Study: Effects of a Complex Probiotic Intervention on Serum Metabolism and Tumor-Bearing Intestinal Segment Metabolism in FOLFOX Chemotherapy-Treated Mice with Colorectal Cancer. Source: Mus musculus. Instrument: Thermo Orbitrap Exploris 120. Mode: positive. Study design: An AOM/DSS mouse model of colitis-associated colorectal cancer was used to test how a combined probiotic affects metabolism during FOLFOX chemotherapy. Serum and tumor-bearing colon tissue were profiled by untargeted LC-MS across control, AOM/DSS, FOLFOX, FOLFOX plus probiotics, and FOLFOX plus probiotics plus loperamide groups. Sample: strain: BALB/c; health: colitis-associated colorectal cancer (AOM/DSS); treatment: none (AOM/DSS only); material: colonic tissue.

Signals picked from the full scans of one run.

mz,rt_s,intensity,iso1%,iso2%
102.055,163,7.8e5,-,-
151.058,163,7.7e5,-,-
307.044,163,7.2e5,-,-
230.139,163,7.0e5,-,-
142.111,163,5.5e5,-,-
205.045,163,4.4e5,-,-
176.139,163,4.3e5,-,-
177.134,163,3.7e5,-,-
213.054,163,3.6e5,-,-
232.049,163,3.8e6,12,14
268.113,163,2.5e6,-,-
175.119,163,2.1e6,9,-
321.079,163,1.9e6,25,20
337.056,163,1.9e6,-,-
470.130,163,1.6e6,36,-
284.087,163,1.5e6,-,-
254.031,163,1.5e6,12,10
322.055,163,1.1e6,-,-
248.026,163,1.1e6,-,-
321.238,163,1.0e6,-,-
343.061,163,9.3e5,-,-
345.250,163,8.7e5,-,-
306.214,163,7.6e5,-,-
359.037,163,7.1e5,-,-
184.003,163,6.6e5,-,-
194.022,163,6.6e5,-,-
200.996,163,6.1e5,-,-
330.202,163,6.1e5,-,-
270.059,163,5.1e5,-,-
268.126,163,5.1e5,-,-
265.999,163,4.7e5,-,-
263.124,163,4.4e5,-,-
221.092,163,4.4e5,-,-
1089.177,163,4.3e5,-,-
291.070,163,4.3e5,-,-
172.108,163,4.1e5,-,-
235.023,163,3.7e5,-,-
280.129,163,3.5e5,-,-
335.217,163,3.5e5,-,-
241.154,163,3.2e5,-,-
314.009,163,3.1e5,-,-
452.173,163,3.0e5,-,-
182.075,163,3.0e5,-,-
219.136,164,3.3e6,-,-
240.120,164,2.8e6,-,-
159.065,164,1.8e6,-,-
298.116,164,1.3e6,-,-
85.028,164,1.1e6,-,-
85.030,164,1.1e6,-,-
158.012,164,1.0e6,-,-
256.094,164,9.7e5,16,-
300.130,164,6.7e5,-,-
320.160,164,6.1e5,-,-
436.271,164,4.2e5,-,-
261.039,164,3.8e5,-,-
286.107,164,3.3e5,-,-
300.095,164,3.1e5,-,-
175.108,165,2.5e6,-,-
282.142,165,1.9e6,-,-
142.035,165,1.9e6,14,-
173.071,165,1.7e6,11,-
166.051,165,1.3e6,-,-
269.113,165,1.3e6,-,-
161.071,165,7.8e5,-,-
290.196,165,5.4e5,-,-
263.061,165,4.0e5,-,-
124.024,165,2.2e6,12,-
167.048,165,2.0e6,-,-
593.333,165,1.6e6,37,-
247.176,165,1.6e6,12,-
199.001,165,1.5e6,-,-
190.097,165,8.7e5,-,-
199.999,165,7.3e5,-,-
389.251,165,5.2e5,-,-
208.180,165,4.8e5,-,-
280.165,165,4.0e5,-,-
89.071,165,3.6e5,-,-
263.074,165,3.1e5,-,-
290.171,165,3.1e5,-,-
146.165,166,2.4e6,6,-
99.092,166,1.7e6,-,-
127.098,166,1.2e6,-,-
74.096,166,1.1e6,-,-
83.060,166,1.1e6,-,-
331.234,166,1.0e6,-,-
184.045,166,8.6e5,-,-
140.071,166,8.0e5,-,-
200.023,166,8.0e5,-,-
192.123,166,6.6e5,-,-
112.050,166,6.4e5,-,-
359.240,166,6.2e5,-,-
136.062,166,5.7e5,-,-
89.107,166,5.2e5,-,-
122.081,166,5.2e5,-,-
98.975,166,4.6e5,-,-
186.112,166,3.9e5,-,-
145.108,166,3.6e5,-,-
156.149,166,3.3e5,-,-
97.076,166,3.2e5,-,-
345.224,166,3.1e5,-,-
112.087,167,3.3e6,6,-
158.165,167,2.8e6,11,-
205.118,167,2.6e6,-,-
168.090,167,2.5e6,-,-
303.145,167,2.3e6,23,-
188.176,167,2.3e6,10,-
591.318,167,1.5e6,40,-
202.119,167,1.4e6,-,-
230.044,167,1.2e6,15,-
525.102,167,9.0e5,-,-
405.159,167,7.8e5,-,-
142.134,167,6.8e5,-,-
145.133,167,5.8e5,-,-
117.102,167,5.7e5,-,-
207.028,167,3.8e5,-,-
650.116,167,3.6e5,-,-
125.107,167,3.4e5,-,-
171.113,167,3.1e5,-,-
199.119,167,3.0e6,10,-
286.176,167,2.5e6,14,-
246.133,167,1.9e6,-,-
171.076,167,1.5e6,-,-
270.010,167,7.1e5,-,-
157.097,167,5.7e5,-,-
342.156,167,5.7e5,-,-
700.573,167,5.4e5,-,-
312.192,167,5.0e5,-,-
645.053,167,4.2e5,-,-
461.255,167,3.8e5,-,-
200.092,168,1.2e6,-,-
393.078,168,8.1e5,-,-
688.587,168,5.7e5,-,-
163.978,168,5.6e5,-,-
1018.651,168,4.6e5,72,-
707.562,168,3.9e5,-,-
452.312,168,3.6e5,-,-
1018.151,169,3.4e6,47,46
893.136,169,2.6e6,49,25
768.121,169,2.6e6,50,23
228.109,169,2.6e6,-,-
697.101,169,2.4e6,56,16
1143.166,169,1.8e6,65,52
830.629,169,1.8e6,74,29
155.081,169,1.8e6,-,-
822.115,169,1.7e6,69,22
127.021,169,1.7e6,-,-
148.004,169,1.6e6,-,-
108.011,169,1.4e6,-,-
884.623,169,1.2e6,65,-
955.643,169,1.1e6,69,-
1080.658,169,9.5e5,107,47
697.602,169,9.3e5,47,-
947.130,169,9.2e5,94,27
831.130,169,9.1e5,150,-
822.616,169,7.5e5,159,-
768.622,169,7.1e5,73,-
643.107,169,7.1e5,-,-
127.019,169,6.9e5,-,-
1009.636,169,6.7e5,73,-
630.074,169,6.6e5,-,-
893.637,169,6.4e5,79,-
1081.159,169,5.6e5,181,-
505.057,169,5.4e5,-,-
813.602,169,5.1e5,61,-
705.615,169,5.1e5,-,-
957.641,169,4.9e5,-,-
1144.665,169,4.9e5,196,-
947.631,169,4.5e5,-,-
83.455,169,3.7e5,-,-
1143.667,169,3.5e5,-,-
825.586,169,3.3e5,-,-
759.609,169,3.2e5,-,-
888.093,169,3.1e5,-,-
322.107,169,1.9e6,-,-
207.080,169,1.8e6,-,-
168.044,169,1.6e6,-,-
300.192,169,1.4e6,-,-
242.150,169,1.3e6,-,-
278.117,169,1.2e6,-,-
243.134,169,1.1e6,-,-
699.574,169,5.9e5,48,-
201.087,169,4.9e5,-,-
116.082,169,4.2e5,-,-
190.082,169,4.2e5,-,-
148.060,169,3.9e5,-,-
824.587,169,3.4e5,-,-
269.113,170,1.1e6,-,-
168.065,170,1.1e6,-,-
160.097,170,8.5e5,-,-
304.198,170,5.3e5,-,-
185.139,170,4.9e5,-,-
457.532,170,4.5e5,41,-
637.066,170,4.5e5,45,-
152.070,170,3.9e5,-,-
474.252,170,3.8e5,-,-
332.517,170,3.7e5,-,-
762.080,170,3.5e5,55,-
887.094,170,3.0e5,-,-
387.036,171,3.3e6,30,-
127.123,171,1.9e6,7,-
388.034,171,1.4e6,30,-
189.018,171,1.2e6,-,-
276.101,171,1.1e6,-,-
648.056,171,9.7e5,34,-
398.203,171,9.0e5,-,-
84.081,171,8.4e5,-,-
574.558,171,8.1e5,48,-
314.136,171,7.7e5,-,-
460.276,171,7.4e5,-,-
582.546,171,5.2e5,47,-
575.556,171,5.2e5,35,-
396.023,171,5.0e5,-,-
294.090,171,3.2e5,-,-
257.149,171,3.1e5,-,-
244.202,171,1.8e6,-,-
743.160,171,1.6e6,19,29
395.024,171,1.5e6,27,-
148.097,171,1.3e6,-,-
120.048,171,8.2e5,-,-
868.174,171,7.3e5,-,-
141.066,171,7.0e5,-,-
325.162,171,4.5e5,-,-
383.068,171,4.2e5,-,-
664.032,171,4.1e5,-,-
102.037,171,3.9e5,-,-
361.244,171,3.3e5,-,-
243.101,172,3.9e6,9,-
104.071,172,3.7e6,-,-
618.145,172,1.9e6,22,19
773.076,172,1.8e6,22,28
413.997,172,1.7e6,9,15
204.995,172,1.5e6,-,-
398.033,172,1.5e6,9,10
523.048,172,1.5e6,-,-
265.070,172,1.2e6,16,-
246.022,172,1.0e6,-,-
143.118,172,8.7e5,-,-
200.077,172,5.8e5,-,-
202.107,172,4.0e5,-,-
234.027,172,3.8e5,-,-
147.113,172,3.4e5,-,-
898.084,172,3.3e5,53,56
291.137,172,3.2e5,-,-
257.113,172,3.2e5,-,-
124.024,173,1.6e6,-,-
398.020,173,1.6e6,26,27
314.032,173,1.1e6,20,20
330.010,173,1.1e6,-,-
539.021,173,8.0e5,-,-
219.097,173,6.1e5,-,-
120.112,173,6.1e5,-,-
288.983,173,6.1e5,-,-
273.006,173,5.9e5,-,-
274.092,173,4.8e5,-,-
390.084,173,4.8e5,-,-
219.170,173,4.7e5,-,-
241.103,173,4.5e5,-,-
326.207,173,3.9e5,-,-
176.164,173,3.6e5,-,-
201.159,173,3.1e5,-,-
120.107,173,3.0e6,-,-
278.117,173,2.6e6,-,-
237.181,173,1.9e6,12,-
352.124,173,1.5e6,15,-
233.113,173,1.2e6,-,-
166.051,173,9.1e5,-,-
264.101,173,8.2e5,-,-
334.113,173,7.4e5,-,-
260.106,173,4.7e5,-,-
261.090,173,4.5e5,-,-
371.265,173,4.0e5,-,-
374.105,173,4.0e5,-,-
212.092,173,3.7e5,-,-
119.090,174,2.5e6,-,-
557.125,174,1.3e6,-,-
223.031,174,5.8e5,-,-
371.229,174,5.7e5,-,-
420.017,174,3.2e5,-,-
310.140,175,1.6e6,-,-
316.187,175,1.6e6,10,-
274.187,175,1.5e6,12,-
136.076,175,1.3e6,-,-
162.112,175,1.2e6,-,-
147.044,175,1.2e6,-,-
329.065,175,1.1e6,-,-
345.043,175,6.8e5,-,-
272.160,175,6.6e5,-,-
307.096,175,6.3e5,-,-
454.080,175,6.2e5,-,-
106.086,175,6.0e5,-,-
425.251,175,5.5e5,-,-
123.044,175,5.4e5,-,-
357.213,175,3.3e5,-,-
348.249,175,3.1e5,-,-
315.093,175,4.0e6,-,-
144.102,175,1.9e6,-,-
101.107,175,1.4e6,-,-
433.248,175,1.3e6,-,-
264.071,175,8.0e5,-,-
277.137,175,7.8e5,-,-
164.109,175,7.7e5,-,-
169.986,175,6.8e5,-,-
200.023,175,6.1e5,-,-
170.081,175,5.6e5,-,-
174.112,175,5.5e5,-,-
306.166,175,3.6e5,-,-
184.003,175,3.0e5,-,-
276.180,176,3.6e6,-,-
141.066,176,1.4e6,-,-
142.035,176,1.3e6,17,-
171.149,176,1.1e6,-,-
145.133,176,9.4e5,-,-
318.191,176,7.8e5,-,-
309.138,176,6.4e5,-,-
158.012,176,6.3e5,-,-
180.102,176,5.1e5,-,-
188.128,176,4.9e5,-,-
209.096,176,3.8e5,-,-
124.073,176,3.5e5,-,-
274.049,177,1.3e6,-,-
239.103,177,1.1e6,-,-
161.128,177,1.1e6,-,-
268.127,177,1.1e6,-,-
249.108,177,8.0e5,-,-
284.100,177,8.0e5,-,-
313.057,177,6.5e5,-,-
302.192,177,4.9e5,-,-
157.108,177,4.6e5,-,-
226.105,177,3.7e6,-,-
199.144,177,3.1e6,-,-
85.030,177,2.6e6,-,-
246.145,177,2.3e6,-,-
214.039,177,2.3e6,-,-
198.061,177,2.0e6,-,-
239.087,177,2.0e6,-,-
85.028,177,1.8e6,-,-
360.250,177,1.7e6,-,-
342.238,177,9.3e5,-,-
255.065,177,9.2e5,-,-
329.032,177,7.8e5,-,-
406.139,177,7.5e5,-,-
286.114,177,5.8e5,-,-
347.193,177,5.7e5,-,-
200.059,177,4.8e5,-,-
145.049,178,1.9e6,-,-
296.124,178,1.4e6,-,-
371.150,178,9.6e5,-,-
100.113,178,8.0e5,-,-
307.223,178,7.1e5,-,-
185.960,178,6.2e5,-,-
200.103,178,3.8e5,-,-
290.182,178,3.5e5,-,-
387.125,179,1.8e6,-,-
323.039,179,1.1e6,-,-
160.901,179,2.2e6,-,-
183.005,179,1.6e6,-,-
201.934,179,8.3e5,-,-
129.113,179,5.8e5,-,-
289.959,180,2.7e6,-,-
232.842,180,1.6e6,-,-
294.929,180,1.6e6,-,-
316.785,180,1.4e6,-,-
279.110,180,5.4e5,-,-
189.967,180,3.8e5,-,-
193.962,180,3.7e5,-,-
387.936,181,3.0e6,-,-
316.920,181,3.0e6,-,-
340.056,181,2.6e6,-,-
376.929,181,2.5e6,19,34
218.943,181,2.2e6,-,-
485.913,181,1.5e6,-,-
392.906,181,1.3e6,-,-
583.890,181,1.3e6,-,-
221.186,181,1.2e6,-,-
193.998,181,1.0e6,-,-
389.934,181,9.7e5,-,-
474.906,181,9.3e5,-,-
438.032,181,8.7e5,-,-
237.892,181,6.7e5,-,-
318.918,181,6.6e5,-,-
490.883,181,6.4e5,-,-
536.010,181,5.3e5,-,-
112.896,181,4.4e5,-,-
356.855,181,4.4e5,-,-
476.904,181,4.3e5,-,-
257.993,181,3.8e5,-,-
552.809,181,3.1e5,-,-
318.878,181,2.1e6,-,-
414.897,181,1.8e6,-,-
512.874,181,1.3e6,-,-
220.901,181,1.1e6,-,-
166.950,181,9.9e5,-,-
806.655,181,8.8e5,-,-
610.851,181,8.5e5,-,-
320.876,181,7.3e5,-,-
681.866,181,6.7e5,-,-
194.905,181,5.8e5,-,-
572.882,181,5.6e5,-,-
416.895,181,5.4e5,-,-
686.727,181,4.5e5,-,-
